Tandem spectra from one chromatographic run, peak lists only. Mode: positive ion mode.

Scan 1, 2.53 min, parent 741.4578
120.0875, 8
155.0892, 13
183.1540, 18
211.1467, 6
212.1099, 6
213.0941, 7
217.1378, 19
229.1589, 11
230.1186, 100
231.1232, 16
240.1728, 6
245.1312, 24
252.1408, 10
268.1687, 7
302.1609, 7
337.2252, 27
338.2307, 13
365.2230, 24
366.2242, 10
371.2076, 9
399.2036, 14
440.2563, 14
484.2950, 29
485.3010, 6
512.2908, 32
513.2884, 10
594.3364, 8
595.3514, 7

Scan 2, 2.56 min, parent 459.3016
70.0676, 12
98.0623, 8
126.0590, 5
169.1381, 33
197.1287, 9
251.1340, 5
263.1435, 100
264.1433, 7
360.1954, 61
361.1935, 8

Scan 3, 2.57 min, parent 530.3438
70.0675, 11
120.0874, 6
127.0888, 14
137.0757, 5
155.0866, 21
156.0829, 6
186.1026, 5
217.1409, 6
229.1592, 100
230.1601, 24
244.1496, 6
245.1267, 9
246.0808, 6
284.1490, 12
286.1798, 17
287.1827, 6
302.1593, 6
306.1260, 6
330.6898, 8
334.1765, 5
338.2288, 5
350.6652, 8
353.6792, 5
366.1591, 7
383.2367, 20
396.1448, 6
399.2465, 6
417.2409, 6

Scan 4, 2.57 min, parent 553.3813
70.0675, 14
86.0953, 8
98.0673, 9
116.0701, 11
130.0507, 8
141.1193, 8
155.1208, 10
171.0712, 7
183.1521, 12
195.1135, 11
196.1120, 7
200.1439, 17
211.1462, 21
213.1163, 8
223.0815, 7
229.1573, 100
230.1575, 20
243.1248, 8
281.1082, 7
324.2340, 10
326.2090, 100
327.2113, 18
339.3467, 8
344.1781, 9
367.9299, 8
384.2088, 8
438.1568, 7
490.1849, 7

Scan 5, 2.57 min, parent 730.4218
129.1057, 4
147.1159, 10
167.0916, 5
217.1367, 20
218.1362, 4
226.1566, 17
244.1695, 100
245.1595, 8
340.1320, 37
341.1409, 6
391.2422, 7
459.2098, 8
487.2065, 5
488.2888, 14

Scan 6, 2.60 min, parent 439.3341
70.0687, 8
86.1003, 10
116.0741, 12
183.1535, 84
184.1551, 8
211.1478, 100
212.1490, 11
229.1596, 27
324.2330, 4
326.2102, 14

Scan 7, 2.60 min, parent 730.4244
129.1060, 4
147.1161, 5
167.0872, 4
217.1383, 21
226.1588, 14
244.1699, 100
245.1679, 8
340.1381, 14
488.2857, 11

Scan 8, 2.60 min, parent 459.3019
70.0733, 10
98.0673, 7
150.0737, 4
166.0856, 5
167.1257, 5
169.1375, 27
170.0888, 4
195.1176, 9
197.1320, 17
213.1252, 5
263.1431, 100
264.1474, 23
266.1058, 4
318.2190, 5
342.1823, 4
360.1972, 97
361.1951, 19
364.2315, 13

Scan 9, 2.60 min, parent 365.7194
70.0728, 7
77.0405, 7
84.0461, 7
101.1077, 9
110.0739, 7
120.0801, 12
129.1073, 6
130.0869, 7
139.0798, 9
147.1151, 37
148.1279, 6
159.0914, 9
167.0852, 100
168.0853, 13
187.0680, 6
199.1496, 8
200.0411, 8
211.0893, 7
217.1347, 36
218.1437, 8
226.1568, 10
227.1399, 12
244.1697, 70
245.1586, 15
253.1349, 6
254.1704, 9
258.1287, 8
296.1707, 8

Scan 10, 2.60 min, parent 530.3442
120.0888, 7
127.0888, 5
155.0838, 31
213.0851, 6
217.1393, 16
229.1577, 100
230.1586, 14
269.1553, 5
286.1823, 26
302.1526, 5
383.2346, 34
384.2419, 5
393.2179, 6

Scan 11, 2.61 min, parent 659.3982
70.0664, 12
118.0908, 5
120.0832, 13
141.1069, 19
169.1006, 25
199.1102, 13
200.1043, 5
217.1414, 5
227.1043, 43
228.1052, 7
229.1272, 9
245.1236, 14
247.1327, 13
263.1402, 4
298.1533, 11
316.1677, 17
326.1717, 17
344.1833, 100
345.1858, 11
346.1815, 8
413.2203, 10
414.2222, 4
491.2448, 21
492.2508, 9
544.2679, 5
588.3035, 4

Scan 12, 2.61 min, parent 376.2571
70.0728, 9
103.0590, 5
120.0844, 19
129.1073, 11
132.1038, 7
149.0758, 6
167.0781, 4
173.0779, 5
183.1503, 11
206.1271, 4
207.1167, 5
209.1213, 4
217.1375, 7
226.1330, 6
227.0994, 5
229.1552, 100
230.1612, 5
235.1114, 4
244.1076, 4
245.1365, 5
261.1277, 5
275.1234, 6
284.0977, 5
285.0440, 5
355.1435, 5

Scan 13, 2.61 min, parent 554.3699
70.0643, 9
98.0610, 10
126.0586, 9
132.1012, 11
178.0609, 10
183.1491, 12
185.0605, 11
195.0914, 8
197.1308, 8
200.1472, 12
201.1205, 12
208.0994, 8
211.1471, 15
217.1396, 9
229.1583, 100
230.1645, 12
263.1402, 21
281.1508, 8
295.0966, 8
322.6941, 10
324.2267, 8
326.2090, 92
327.2191, 36
360.1962, 29
377.1446, 9
439.1969, 19
536.3264, 8
552.2818, 14

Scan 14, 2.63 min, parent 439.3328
70.0678, 9
86.1007, 9
116.0745, 10
183.1531, 89
184.1536, 11
211.1481, 100
212.1505, 9
229.1584, 29
324.2292, 4
326.2087, 11

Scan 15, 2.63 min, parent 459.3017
70.0676, 5
98.0645, 5
169.1373, 19
197.1326, 13
263.1416, 100
264.1444, 8
265.1479, 5
268.1064, 4
360.1937, 74
361.1978, 13
364.2106, 5

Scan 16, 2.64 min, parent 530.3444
120.0873, 5
127.0919, 12
155.0850, 28
217.1396, 14
229.1598, 100
230.1591, 15
245.1319, 10
284.1467, 7
286.1804, 26
371.2132, 4
383.2326, 23
393.2217, 6

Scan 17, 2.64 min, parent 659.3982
141.1057, 10
169.1006, 27
199.1127, 21
217.1366, 6
227.1062, 27
229.1207, 13
245.1288, 6
298.1581, 4
316.1697, 10
344.1871, 100
345.1895, 16
491.2553, 10

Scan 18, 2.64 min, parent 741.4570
86.0980, 7
155.0851, 29
183.1525, 40
184.1508, 7
211.1457, 11
213.0913, 9
217.1355, 42
230.1184, 100
231.1189, 11
240.1782, 17
245.1340, 16
252.1422, 13
269.1618, 7
284.1436, 12
285.2049, 8
302.1562, 11
337.2256, 38
365.2230, 31
399.2063, 10
440.2517, 12
484.2919, 45
485.3011, 23
497.2729, 8
512.2864, 74
513.2919, 21
514.2855, 6
594.3323, 21
595.3370, 8

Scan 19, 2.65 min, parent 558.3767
171.1550, 6
195.1137, 6
199.1484, 7
263.1425, 97
264.1476, 14
360.1960, 100
361.1953, 17

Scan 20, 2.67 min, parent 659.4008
120.0853, 7
141.1056, 17
169.1001, 26
199.1115, 15
217.1376, 5
227.1073, 43
228.1114, 4
229.1236, 13
245.1268, 7
247.1325, 7
298.1577, 6
316.1691, 10
326.1753, 6
344.1859, 100
345.1881, 14
374.1724, 5
491.2512, 9

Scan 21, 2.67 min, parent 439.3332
70.0705, 7
86.1013, 12
98.0691, 7
116.0739, 10
183.1524, 91
184.1551, 12
211.1483, 100
212.1555, 11
229.1592, 39
230.1555, 8
324.2292, 5
326.2135, 20
327.2153, 11
434.2426, 4

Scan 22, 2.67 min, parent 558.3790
195.1166, 7
199.1459, 5
263.1443, 83
264.1471, 18
360.1942, 100
361.1996, 13
362.1987, 4

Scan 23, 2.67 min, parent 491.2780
104.0561, 25
105.0616, 10
113.0275, 6
116.0749, 19
117.0769, 8
120.0826, 21
169.0844, 6
181.1018, 8
185.0605, 8
196.0677, 7
201.1106, 16
202.1110, 7
217.1355, 100
221.1055, 7
229.1076, 32
245.1311, 74
246.1300, 12
263.1454, 32
264.1501, 9
291.6901, 8
298.6881, 8
328.1912, 12
348.1747, 6
360.2024, 11
361.1935, 7
376.1730, 37
377.1684, 12
401.1973, 7

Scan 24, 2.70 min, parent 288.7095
70.0704, 11
86.1001, 10
93.0486, 7
109.0780, 6
110.0732, 100
116.0749, 33
135.0775, 7
136.0962, 6
138.0645, 5
139.0775, 5
155.0731, 6
178.1353, 72
179.1289, 13
180.1423, 7
181.1104, 6
206.1291, 19
210.0903, 6
211.1449, 9
223.1576, 70
224.1547, 7
228.1173, 5
233.1413, 8
234.1283, 14
251.1587, 19
252.1571, 8
253.1552, 6
259.1025, 7
286.1967, 7

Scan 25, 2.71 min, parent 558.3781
70.0687, 5
171.1517, 5
195.1179, 4
229.1488, 4
263.1424, 90
264.1440, 14
360.1937, 100
361.1952, 13

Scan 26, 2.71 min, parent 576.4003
70.0675, 7
86.0978, 7
110.0702, 18
116.0762, 15
164.1234, 6
166.0890, 12
178.1358, 25
183.1519, 51
205.0669, 6
211.1487, 31
212.1495, 6
217.0956, 8
218.1363, 6
222.1683, 8
223.1575, 99
251.1530, 100
263.1092, 7
279.0067, 8
320.2141, 6
326.2116, 26
353.1163, 8
384.1462, 6
402.1811, 7
439.2796, 13
461.2932, 18
462.2697, 8
495.7467, 8
532.2304, 7

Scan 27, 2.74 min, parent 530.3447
70.0696, 5
120.0841, 14
127.0898, 26
155.0840, 29
183.1509, 6
217.1385, 10
229.1584, 100
230.1635, 15
245.1303, 6
284.1411, 7
286.1812, 9
302.1513, 8
383.2293, 12

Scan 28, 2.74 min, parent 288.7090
70.0675, 15
86.1005, 11
93.0459, 8
95.0618, 18
105.0747, 6
107.0505, 4
110.0756, 81
111.0772, 17
116.0722, 20
124.1300, 4
126.0906, 5
130.0579, 5
149.1148, 5
157.0799, 5
161.1240, 4
167.1539, 5
178.1366, 58
179.1377, 13
202.1111, 6
206.1272, 11
214.1100, 4
219.0819, 4
223.1606, 100
224.1603, 17
234.1324, 6
251.1565, 24
252.1559, 7

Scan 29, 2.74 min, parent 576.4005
72.0825, 7
73.0816, 6
110.0735, 43
155.1526, 6
166.0837, 5
178.1404, 13
180.1595, 6
183.1517, 69
184.1599, 6
190.1417, 6
211.1475, 100
212.1540, 12
223.1585, 93
224.1586, 8
229.1594, 19
230.1555, 6
233.1316, 6
251.1540, 79
252.1528, 15
279.0494, 5
322.0305, 7
326.2108, 46
327.2574, 6
359.2276, 6
360.1947, 6
375.8832, 12
431.2461, 6
439.2926, 19

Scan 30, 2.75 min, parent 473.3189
120.0908, 5
154.1617, 5
155.1288, 5
171.0796, 7
183.9956, 4
184.0734, 5
209.0845, 5
212.0908, 5
213.1597, 5
217.1355, 28
218.1461, 7
226.1576, 5
227.1076, 4
229.1594, 100
230.1635, 22
239.1162, 4
245.1300, 12
247.0475, 5
248.0495, 5
250.1118, 6
263.1451, 7
282.1138, 5
297.1589, 5
343.0981, 5
363.1526, 5
376.2372, 9
395.1685, 7
455.2796, 4

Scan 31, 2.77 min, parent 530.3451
70.0689, 6
120.0843, 6
127.0908, 13
155.0846, 28
217.1357, 8
229.1592, 100
230.1627, 14
284.1450, 5
286.1815, 5
302.1524, 6
383.2316, 6

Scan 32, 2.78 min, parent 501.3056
70.0686, 18
120.0837, 5
136.0798, 19
155.0850, 24
183.0942, 7
183.1515, 27
184.0757, 10
213.0884, 23
214.0976, 6
217.1363, 18
224.1458, 6
229.0971, 13
230.1174, 100
231.1195, 12
233.1317, 39
245.1296, 8
252.1378, 8
261.1262, 17
262.1286, 5
301.1953, 19
329.1896, 6
337.2242, 36
338.2304, 12
365.2201, 7
387.2140, 6
390.1930, 5
399.2030, 6
408.1943, 5

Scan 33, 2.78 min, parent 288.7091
70.0711, 19
81.0483, 7
86.1004, 10
87.1061, 8
102.0906, 5
110.0755, 100
111.0735, 13
116.0768, 32
117.0816, 4
122.0931, 4
127.0873, 4
138.0683, 7
139.0774, 4
155.0969, 6
156.0430, 4
168.1407, 4
178.1372, 59
179.1412, 11
183.1534, 12
205.1490, 4
206.1323, 15
222.1608, 7
223.1594, 77
224.1587, 13
232.0621, 4
251.1535, 40
252.1520, 4

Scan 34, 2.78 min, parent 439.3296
70.0675, 4
98.0654, 10
102.0584, 6
116.0700, 4
167.1504, 4
177.0585, 5
183.1491, 13
210.1364, 5
211.1478, 20
228.0979, 5
229.1589, 100
230.1659, 5
245.1364, 7
248.1497, 4
271.1412, 5
304.1104, 6
310.1314, 7
326.2135, 65
327.2052, 13
362.1933, 5
370.2073, 5
378.6686, 5
390.6953, 5

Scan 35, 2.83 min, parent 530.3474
127.0913, 14
155.0855, 19
229.1597, 100
230.1607, 8
284.1440, 6

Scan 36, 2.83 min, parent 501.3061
70.0675, 54
86.0979, 15
136.0810, 49
155.0852, 42
156.0829, 13
183.1525, 30
210.0904, 14
212.1094, 18
213.0881, 42
217.1355, 28
230.1179, 100
232.1108, 14
233.1319, 34
239.1260, 15
240.1806, 28
252.1325, 25
253.1356, 24
262.1280, 20
273.2026, 14
302.1545, 15
337.2264, 54
357.1767, 14
360.1947, 18
365.2208, 20
408.1968, 20
468.2921, 14
484.2895, 17
496.1017, 17

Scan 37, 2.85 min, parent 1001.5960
70.0675, 12
120.0872, 25
121.0881, 10
155.0864, 15
183.1492, 19
229.1529, 22
230.1163, 100
231.1310, 17
233.1353, 27
252.1522, 13
261.1271, 14
273.1394, 13
337.2306, 68
338.2315, 14
342.2061, 9
365.2172, 32
366.2201, 16
390.1706, 24
398.2536, 10
470.1700, 11
484.2931, 11
496.2579, 10
577.2972, 19
594.3277, 67
595.3289, 19
596.3145, 11
741.4005, 16
772.4331, 18

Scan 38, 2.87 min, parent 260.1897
143.0749, 24
144.0448, 25
146.0620, 28
147.0670, 39
153.0715, 20
159.0758, 100
160.0739, 21
162.0558, 17
170.0639, 24
172.1066, 24
175.0687, 61
176.0680, 24
184.0820, 34
186.0826, 26
189.0747, 10
200.0773, 17
212.0908, 23
258.1682, 21

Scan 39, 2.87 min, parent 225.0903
152.0488, 6
153.0478, 10
170.0722, 4
179.0655, 100
180.0696, 12
181.0748, 5
197.0734, 4
207.0563, 24
208.0616, 8

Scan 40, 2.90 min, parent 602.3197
70.0676, 5
115.0835, 10
116.0738, 34
118.0772, 8
120.0858, 9
127.1523, 6
129.1004, 7
167.0895, 19
183.1210, 6
217.1377, 100
218.1377, 12
229.1628, 8
243.0854, 11
245.1330, 27
246.1346, 17
257.1021, 6
263.1476, 7
280.1689, 7
291.1574, 6
326.1736, 6
340.1401, 35
341.1344, 17
342.1476, 6
360.1891, 11
361.2364, 6
411.0636, 8
440.0809, 8
480.2028, 6

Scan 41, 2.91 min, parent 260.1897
113.0413, 18
146.0686, 18
147.0672, 24
148.0739, 20
149.8710, 21
159.0701, 100
160.0741, 17
175.0685, 83
176.0764, 20
181.9781, 18
188.1432, 22
199.0960, 29
200.1046, 18
202.0842, 22

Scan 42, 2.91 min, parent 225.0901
96.0830, 6
120.0454, 6
147.0595, 5
153.0480, 5
154.0432, 5
169.0930, 5
178.0357, 12
179.0622, 100
180.0646, 24
181.0770, 10
182.0813, 6
197.0818, 4
207.0602, 45
208.0660, 16

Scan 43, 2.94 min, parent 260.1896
147.0750, 27
158.0640, 29
159.0733, 70
160.0661, 36
162.0601, 36
168.0833, 29
172.0734, 31
173.0782, 25
174.0944, 42
175.0679, 89
176.0715, 100
186.0942, 83
188.0709, 43
189.0800, 74
200.1096, 35
242.1621, 34

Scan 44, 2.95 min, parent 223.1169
122.1004, 5
152.0561, 12
153.0545, 7
170.0626, 14
179.0627, 100
180.0642, 19
181.0793, 9
197.0773, 9
206.9604, 7
207.0600, 53

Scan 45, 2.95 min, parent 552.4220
72.0826, 6
130.0654, 4
155.1528, 4
183.1528, 25
184.1484, 4
211.1481, 44
212.1466, 8
213.1600, 4
229.1575, 100
230.1555, 10
244.0903, 4
251.1617, 5
279.2272, 5
306.2235, 6
307.2205, 4
413.1600, 5
505.2307, 4

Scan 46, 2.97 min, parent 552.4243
183.1526, 24
211.1474, 43
212.1489, 4
229.1583, 100
230.1593, 9
324.2323, 10
342.2384, 5

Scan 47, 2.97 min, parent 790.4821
120.0861, 9
136.0796, 11
155.0860, 15
217.1298, 5
229.1603, 58
230.1607, 8
233.1336, 27
245.1292, 7
252.1342, 8
261.1299, 15
262.1307, 6
268.1689, 5
270.1418, 11
286.1798, 17
287.1830, 5
365.2246, 6
383.2327, 100
384.2290, 22
390.1907, 9
408.1903, 17
505.2466, 5
530.3015, 20
532.3165, 5
562.2631, 7

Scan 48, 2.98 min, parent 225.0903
152.0553, 13
153.0558, 8
171.0594, 6
179.0643, 100
180.0642, 13
181.0760, 6
197.0775, 5
207.0605, 34
208.0536, 4

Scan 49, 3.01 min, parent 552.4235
86.0985, 5
183.1530, 25
184.1529, 7
211.1482, 60
212.1472, 8
229.1578, 100
230.1621, 15
324.2281, 4
342.2290, 4

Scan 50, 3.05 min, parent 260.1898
105.0354, 15
146.0679, 13
147.0668, 19
154.0586, 10
158.0625, 21
159.0732, 80
160.0737, 33
161.0914, 11
162.0606, 44
172.0729, 18
174.0570, 14
175.0619, 100
176.0760, 23
183.9261, 15
186.0929, 34
187.0863, 11
188.0728, 17
198.0894, 13
215.0715, 18
240.0433, 14

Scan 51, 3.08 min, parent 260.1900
130.0653, 19
146.0653, 31
147.0717, 14
158.0642, 18
159.0718, 36
162.0560, 19
171.0213, 7
172.0816, 11
173.0908, 9
174.8491, 6
175.0667, 100
176.0683, 24
176.8045, 8
177.0758, 14
182.0554, 8
184.0822, 9
186.0953, 9
188.0732, 10
198.0988, 8
258.1495, 14

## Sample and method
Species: Pseudomonas aeruginosa
Instrument: microTOF LC
Study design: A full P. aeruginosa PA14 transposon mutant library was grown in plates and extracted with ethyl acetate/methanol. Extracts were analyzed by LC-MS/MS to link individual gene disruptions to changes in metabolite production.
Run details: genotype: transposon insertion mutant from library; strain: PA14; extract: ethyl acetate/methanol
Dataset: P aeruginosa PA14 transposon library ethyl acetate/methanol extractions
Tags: proteomics
MassIVE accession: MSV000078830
